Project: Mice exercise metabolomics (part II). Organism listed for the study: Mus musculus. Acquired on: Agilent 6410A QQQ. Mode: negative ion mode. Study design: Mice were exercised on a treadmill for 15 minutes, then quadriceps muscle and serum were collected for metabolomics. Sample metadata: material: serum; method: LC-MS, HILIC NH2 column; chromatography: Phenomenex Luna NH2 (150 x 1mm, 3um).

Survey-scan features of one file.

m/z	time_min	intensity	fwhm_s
172.959	1.36	4.6e3	34
258.923	1.51	2.6e3	48
171.141	1.56	2.4e3	8
599.529	1.60	4.4e3	9
571.499	1.60	3.8e3	8
372.305	1.61	2.4e3	6
621.321	1.61	2.2e3	9
336.329	1.63	1.0e4	8
242.178	1.63	8.4e3	8
157.125	1.63	7.6e3	10
426.360	1.63	4.4e3	7
417.323	1.65	8.4e3	7
402.316	1.65	6.5e3	7
393.279	1.65	6.1e3	6
59.016	1.65	4.3e3	9
389.291	1.66	2.7e3	7
207.073	1.76	1.0e4	7
347.094	1.76	2.5e3	13
345.093	1.78	5.6e3	12
176.050	1.78	2.4e3	14
274.056	1.80	5.4e3	12
331.112	1.80	3.9e3	9
339.038	1.80	3.6e3	12
388.137	1.80	2.6e3	8
247.044	1.81	2.8e4	13
325.023	1.83	6.2e3	11
195.816	1.83	3.5e3	7
172.960	1.85	5.8e3	22
210.936	1.85	5.3e3	9
136.895	1.85	2.4e3	11
208.938	1.86	1.1e4	11
199.807	1.88	2.5e3	34
210.933	1.93	4.3e3	12
621.320	1.95	3.4e3	18
599.529	1.96	1.7e4	15
571.498	1.96	1.1e4	13
393.278	1.96	7.1e3	20
402.315	1.98	7.9e3	19
627.561	1.98	7.0e3	15
426.359	2.00	4.4e3	27
366.338	2.00	3.0e3	14
389.291	2.00	2.7e3	20
242.177	2.01	8.9e3	19
417.322	2.01	7.2e3	27
372.305	2.01	3.2e3	17
396.348	2.01	2.4e3	16
563.553	2.01	2.2e3	13
59.015	2.03	4.8e3	22
395.276	2.03	2.9e3	22
336.328	2.05	3.4e4	14
283.265	2.05	7.7e3	31
157.124	2.05	7.1e3	34
308.297	2.06	2.3e3	10
115.076	2.40	2.6e3	28
258.921	2.41	4.2e3	14
143.108	2.41	2.9e3	23
955.974	2.43	7.7e4	12
996.012	2.43	9.8e3	31
966.998	2.43	7.6e3	14
119.036	2.43	6.1e3	16
982.994	2.43	3.6e3	11
978.979	2.45	9.4e3	14
330.920	2.46	3.0e3	135
235.182	2.48	8.5e3	6
233.157	2.51	1.5e4	6
271.159	2.51	4.4e3	6
790.539	2.56	2.7e3	6
143.109	2.56	2.4e3	195
194.906	2.58	2.8e3	22
157.124	2.60	3.5e3	47
263.055	2.91	2.4e3	146
258.922	3.01	4.2e3	128
421.228	3.05	4.7e3	10
285.102	3.06	3.9e3	152
293.181	3.15	2.4e3	10
265.149	3.30	4.6e3	10
325.185	3.31	6.4e3	9
261.058	3.31	4.8e3	197
207.070	3.36	1.2e4	195
311.170	3.40	6.1e3	9
157.125	3.41	3.2e3	78
286.913	3.41	3.0e3	60
311.297	3.50	6.0e3	11
248.973	3.53	8.9e3	79
249.038	3.53	6.5e3	184
154.948	3.65	2.2e3	164
283.266	3.71	3.7e5	12
379.253	3.71	3.4e3	14
286.912	3.76	2.8e3	22
312.909	3.76	2.4e3	196
172.959	3.78	4.7e3	196
269.250	3.85	5.6e3	14
251.097	3.88	5.9e3	13
286.914	3.90	2.8e3	19
255.234	3.93	1.6e5	15
241.218	4.11	2.8e3	22
134.895	4.16	2.5e3	112
227.203	4.28	8.3e3	17
313.219	4.35	7.0e3	17
303.234	4.45	3.7e3	17
